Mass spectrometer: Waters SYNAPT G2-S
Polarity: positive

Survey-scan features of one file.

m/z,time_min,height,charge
191.032,1.67,7.2e2,-
133.087,1.67,6.1e2,-
437.872,1.67,3.8e2,-
348.935,1.67,3.6e2,-
145.086,1.67,3.6e2,-
245.099,1.67,3.0e2,-
246.935,1.67,2.9e2,-
195.122,1.67,2.7e2,-
137.965,1.67,2.6e2,-
292.930,1.67,2.6e2,-
247.943,1.67,2.3e2,-
178.995,1.67,2.3e2,-
494.817,1.67,1.7e2,-
439.867,1.67,1.6e2,-
163.040,1.68,4.8e2,-
199.181,1.68,4.0e2,-
223.964,1.68,3.4e2,-
225.109,1.68,3.0e2,-
378.899,1.68,2.4e2,-
314.902,1.68,2.3e2,-
130.993,1.68,2.0e2,-
269.949,1.68,1.7e2,-
158.970,1.68,1.7e2,-
158.097,1.70,7.3e2,-
366.926,1.70,3.8e2,-
328.891,1.70,2.0e2,-
278.906,1.72,5.2e2,-
214.919,1.72,4.6e2,-
252.944,1.72,2.9e2,-
140.964,1.72,2.7e2,-
340.927,1.72,2.7e2,-
280.910,1.72,1.7e2,-
232.058,1.73,4.0e2,-
233.058,1.73,2.5e2,-
177.112,1.73,2.5e2,-
314.967,1.73,2.3e2,-
162.046,1.73,1.8e2,-
164.980,1.75,6.4e2,-
316.212,1.75,2.3e2,-
492.818,1.75,2.1e2,-
328.933,1.75,1.8e2,-
115.965,1.75,1.8e2,-
310.923,1.77,2.5e2,-
145.037,1.79,4.3e2,-
170.097,1.79,3.0e2,-
400.916,1.79,2.8e2,-
231.973,1.79,2.2e2,-
286.968,1.79,2.1e2,-
248.936,1.79,1.8e2,-
160.960,1.80,5.1e2,-
120.953,1.80,2.6e2,-
456.877,1.80,2.2e2,-
150.113,1.80,2.1e2,-
384.930,1.80,2.1e2,-
165.037,1.80,2.0e2,-
224.946,1.80,2.0e2,-
388.254,1.82,9.1e2,-
278.905,1.82,5.1e2,-
241.017,1.82,2.3e2,-
233.055,1.82,2.0e2,-
191.992,1.84,2.6e2,-
182.983,1.84,2.0e2,-
117.935,1.84,2.0e2,-
205.058,1.84,1.8e2,-
213.110,1.85,6.9e2,-
284.934,1.85,3.6e2,-
268.950,1.85,3.0e2,-
575.816,1.85,2.9e2,-
126.972,1.85,2.3e2,-
360.904,1.85,2.3e2,-
240.928,1.85,2.0e2,-
174.129,1.85,1.9e2,-
244.934,1.87,2.4e2,-
171.100,1.87,1.8e2,-
265.975,1.87,1.6e2,-
140.961,1.89,5.2e2,-
232.966,1.89,2.3e2,-
198.958,1.89,2.1e2,-
168.967,1.89,1.9e2,-
516.845,1.89,1.8e2,-
199.152,1.92,1.0e3,-
179.065,1.92,2.9e2,-
432.850,1.92,2.4e2,-
372.881,1.92,2.4e2,-
414.840,1.92,2.4e2,-
141.983,1.92,2.2e2,-
344.899,1.92,1.6e2,-
195.956,1.93,3.1e2,-
311.882,1.93,2.9e2,-
142.966,1.93,2.0e2,-
304.906,1.95,5.8e2,-
267.064,1.95,3.4e2,-
286.963,1.95,2.9e2,-
438.873,1.95,2.0e2,-
100.957,1.95,2.0e2,-
194.937,1.95,2.0e2,-
129.015,1.95,1.9e2,-
395.879,1.95,1.7e2,-
114.971,1.95,1.7e2,-
145.034,1.97,1.1e3,-
296.958,1.97,3.2e2,-
248.914,1.97,3.0e2,-
272.943,1.97,2.8e2,-
314.900,1.97,2.3e2,-
256.920,1.97,1.7e2,-
130.992,1.97,1.7e2,-
198.930,1.99,2.7e2,-
282.940,1.99,2.5e2,-
344.905,1.99,2.2e2,-
241.953,2.00,3.9e2,-
269.949,2.00,3.1e2,-
292.926,2.00,2.9e2,-
234.949,2.00,2.0e2,-
214.918,2.02,5.1e2,-
268.954,2.02,4.5e2,-
177.009,2.02,4.4e2,-
302.889,2.02,3.5e2,-
392.877,2.02,2.7e2,-
138.976,2.02,1.7e2,-
125.987,2.04,8.6e2,-
312.932,2.04,4.3e2,-
190.983,2.04,2.8e2,-
366.924,2.04,2.8e2,-
367.884,2.04,2.2e2,-
240.953,2.04,2.1e2,-
167.960,2.05,4.0e2,-
439.870,2.05,2.4e2,-
206.009,2.05,2.3e2,-
102.997,2.05,2.0e2,-
182.989,2.05,1.9e2,-
190.932,2.05,1.8e2,-
172.979,2.05,1.7e2,-
506.315,2.05,1.7e2,-
577.342,2.07,7.3e2,1
152.981,2.07,4.9e2,-
296.917,2.07,3.4e2,-
615.300,2.07,3.4e2,-
413.271,2.07,2.7e2,-
246.937,2.07,2.6e2,-
340.927,2.09,2.7e2,-
230.891,2.09,2.0e2,-
234.910,2.09,2.0e2,-
372.885,2.09,2.0e2,-
438.864,2.09,1.8e2,-
137.965,2.09,1.8e2,-
136.985,2.11,2.3e2,-
187.126,2.11,2.1e2,-
295.906,2.11,1.6e2,-
268.949,2.12,2.8e2,-
226.940,2.12,2.6e2,-
198.932,2.12,1.9e2,-
332.914,2.12,1.9e2,-
236.170,2.16,2.5e2,-
198.941,2.16,2.2e2,-
112.956,2.16,2.0e2,-
314.899,2.16,1.9e2,-
286.926,2.16,1.9e2,-
360.902,2.16,1.8e2,-
136.947,2.16,1.8e2,-
378.897,2.19,2.9e2,-
492.815,2.19,2.9e2,-
240.956,2.19,2.6e2,-
251.959,2.19,2.6e2,-
247.943,2.19,2.0e2,-
643.355,2.20,6.1e2,-
423.222,2.20,3.3e2,-
178.012,2.20,1.8e2,-
272.945,2.20,1.8e2,-
360.891,2.20,1.7e2,-
199.181,2.22,2.6e2,-
247.933,2.22,2.2e2,-
252.953,2.22,2.1e2,-
364.904,2.22,2.0e2,-
236.940,2.22,1.9e2,-
279.911,2.22,1.9e2,-
114.972,2.22,1.8e2,-
162.046,2.22,1.6e2,-
158.962,2.24,2.0e2,-
206.006,2.25,3.2e2,-
196.951,2.25,2.5e2,-
368.886,2.25,2.1e2,-
317.121,2.27,9.9e2,-
312.165,2.27,5.1e2,-
210.989,2.27,3.4e2,-
401.236,2.27,2.9e2,-
378.901,2.27,2.8e2,-
266.920,2.27,2.2e2,-
575.814,2.27,1.8e2,-
268.911,2.29,4.1e2,-
208.993,2.29,3.9e2,-
364.870,2.29,2.0e2,-
132.966,2.29,2.0e2,-
291.142,2.29,1.8e2,-
346.911,2.29,1.6e2,-
110.009,2.31,6.9e2,-
445.266,2.31,2.1e2,-
178.972,2.31,1.9e2,-
295.058,2.32,2.3e2,-
142.966,2.32,1.9e2,-
150.965,2.34,4.9e2,-
294.907,2.34,3.6e2,-
208.915,2.34,2.7e2,-
396.269,2.34,2.3e2,-
223.965,2.34,2.3e2,-
120.954,2.34,2.1e2,-
282.942,2.34,2.0e2,-
268.948,2.36,3.4e2,-
360.911,2.36,2.7e2,-
318.927,2.36,2.7e2,-
378.896,2.36,2.5e2,-
274.932,2.36,2.5e2,-
328.882,2.36,2.3e2,-
215.126,2.36,2.2e2,-
248.971,2.36,1.9e2,-
158.970,2.36,1.6e2,-
682.425,2.37,8.9e2,-
117.935,2.37,2.4e2,-
226.991,2.37,2.3e2,-
456.875,2.37,1.8e2,-
364.875,2.39,3.4e2,-
367.883,2.39,2.9e2,-
346.904,2.39,2.8e2,-
270.918,2.39,2.7e2,-
138.976,2.39,2.5e2,-
236.170,2.39,2.5e2,-
363.863,2.39,2.0e2,-
366.883,2.39,1.9e2,-
145.032,2.41,1.2e3,-
192.975,2.41,6.0e2,-
284.934,2.41,3.3e2,-
384.931,2.41,2.9e2,-
340.925,2.41,2.8e2,-
212.920,2.41,2.2e2,-
218.929,2.41,1.7e2,-
302.928,2.43,3.0e2,-
401.240,2.43,2.5e2,-
256.924,2.43,2.1e2,-
174.127,2.43,1.7e2,-
210.978,2.43,1.7e2,-
145.037,2.45,6.7e2,-
432.851,2.45,3.3e2,-
234.946,2.45,2.9e2,-
258.968,2.45,2.5e2,-
279.908,2.45,2.4e2,-
304.917,2.45,2.4e2,-
194.935,2.45,1.8e2,-
207.002,2.45,1.7e2,-
195.913,2.47,4.9e2,-
392.881,2.47,3.7e2,-
230.958,2.47,2.4e2,-
102.998,2.47,2.2e2,-
430.935,2.47,1.7e2,-
205.910,2.49,3.0e2,-
306.908,2.49,2.9e2,-
286.961,2.49,2.7e2,-
344.905,2.49,2.2e2,-
241.019,2.49,1.8e2,-
318.898,2.49,1.7e2,-
268.958,2.51,3.7e2,-
272.946,2.51,2.0e2,-
268.922,2.52,4.1e2,-
515.839,2.52,2.4e2,-
195.971,2.52,2.0e2,-
237.935,2.52,2.0e2,-
300.925,2.52,1.9e2,-
198.997,2.54,3.5e2,-
311.170,2.54,3.2e2,-
205.954,2.54,2.7e2,-
357.213,2.54,2.1e2,-
251.960,2.54,2.1e2,-
112.956,2.54,1.8e2,-
258.964,2.56,5.7e2,-
181.981,2.56,3.5e2,-
248.938,2.56,3.2e2,-
284.937,2.56,2.9e2,-
395.878,2.56,2.2e2,-
284.894,2.56,2.1e2,-
322.910,2.56,2.0e2,-
115.966,2.56,1.9e2,-
132.967,2.56,1.9e2,-
106.005,2.56,1.7e2,-
229.066,2.57,2.5e2,-
144.103,2.57,2.5e2,-
295.060,2.57,2.4e2,-
400.919,2.57,2.4e2,-
384.931,2.57,2.2e2,-
324.897,2.57,1.7e2,-
173.080,2.59,4.7e2,-
158.963,2.59,3.8e2,-
182.984,2.59,2.7e2,-
274.937,2.59,2.5e2,-
340.928,2.59,2.4e2,-
378.896,2.59,2.4e2,-
247.945,2.59,2.3e2,-
374.902,2.59,2.0e2,-
234.912,2.59,1.6e2,-
217.107,2.61,6.8e2,-
105.004,2.61,4.3e2,-
144.024,2.61,3.2e2,-
301.921,2.61,2.2e2,-
380.951,2.61,2.1e2,-
165.037,2.61,1.9e2,-
233.905,2.63,5.9e2,-
271.152,2.63,5.3e2,-
223.116,2.63,4.5e2,-
294.910,2.63,3.6e2,-
462.292,2.63,2.1e2,-
423.219,2.63,1.9e2,-
138.978,2.63,1.8e2,-
306.912,2.64,3.4e2,-
196.951,2.64,2.6e2,-
141.984,2.64,2.5e2,-
142.967,2.64,2.1e2,-
129.015,2.64,2.1e2,-
283.886,2.64,1.9e2,-
172.978,2.64,1.7e2,-
152.980,2.66,4.7e2,-
168.966,2.66,2.5e2,-
230.890,2.66,2.2e2,-
310.922,2.66,2.2e2,-
354.866,2.66,2.0e2,-
208.917,2.68,2.6e2,-
344.901,2.68,2.2e2,-
252.948,2.68,2.0e2,-
346.939,2.69,3.3e2,-
257.194,2.69,3.1e2,-
497.837,2.69,3.0e2,-
122.021,2.69,2.4e2,-
346.907,2.69,2.4e2,-
458.876,2.69,2.3e2,-
318.893,2.69,2.2e2,-
322.886,2.69,2.1e2,-
178.959,2.69,1.8e2,-
166.973,2.72,5.6e2,-
308.910,2.72,3.3e2,-
286.932,2.72,1.7e2,-
311.883,2.72,1.7e2,-
172.935,2.74,5.0e2,-
243.121,2.74,3.9e2,-
252.943,2.74,3.1e2,-
205.921,2.74,2.3e2,-
213.167,2.76,5.6e2,-
238.984,2.76,3.6e2,-
302.892,2.76,2.9e2,-
212.965,2.76,1.8e2,-
274.932,2.77,2.7e2,-
206.956,2.77,1.9e2,-
150.112,2.77,1.7e2,-
234.915,2.77,1.6e2,-
158.961,2.79,3.1e2,-
377.901,2.79,3.0e2,-
430.888,2.79,2.9e2,-
295.059,2.79,2.6e2,-
182.192,2.79,2.2e2,-
360.888,2.79,2.0e2,-
300.939,2.81,3.5e2,-
413.266,2.81,2.6e2,-
336.887,2.81,2.5e2,-
251.961,2.81,2.1e2,-
467.246,2.81,1.7e2,-
214.922,2.83,3.7e2,-
234.953,2.83,2.5e2,-
248.916,2.84,3.2e2,-
360.906,2.84,3.2e2,-
171.151,2.84,2.7e2,-
432.855,2.84,2.0e2,-
136.062,2.86,3.5e2,-
139.964,2.86,2.9e2,-
120.954,2.86,1.9e2,-
268.917,2.88,6.5e2,-
246.936,2.88,4.1e2,-
257.969,2.88,4.0e2,-
346.901,2.88,2.1e2,-
272.887,2.88,2.0e2,-
208.913,2.88,1.8e2,-
145.030,2.89,7.8e2,-
268.921,2.89,4.6e2,-
348.933,2.89,3.3e2,-
100.957,2.89,2.2e2,-
346.937,2.89,2.2e2,-
327.919,2.89,2.0e2,-
368.887,2.89,1.9e2,-
506.317,2.89,1.9e2,-
286.963,2.89,1.8e2,-
294.910,2.91,3.4e2,-
244.949,2.91,3.3e2,-
192.942,2.91,3.2e2,-
223.965,2.91,2.6e2,-
250.977,2.91,2.6e2,-
240.927,2.91,2.5e2,-
318.902,2.91,2.1e2,-
497.831,2.91,2.1e2,-
190.983,2.93,2.1e2,-
298.953,2.93,1.9e2,-
437.869,2.95,7.4e2,1
269.948,2.95,3.2e2,-
259.964,2.95,2.7e2,-
340.922,2.95,2.0e2,-
395.880,2.95,1.9e2,-
160.962,2.96,5.7e2,-
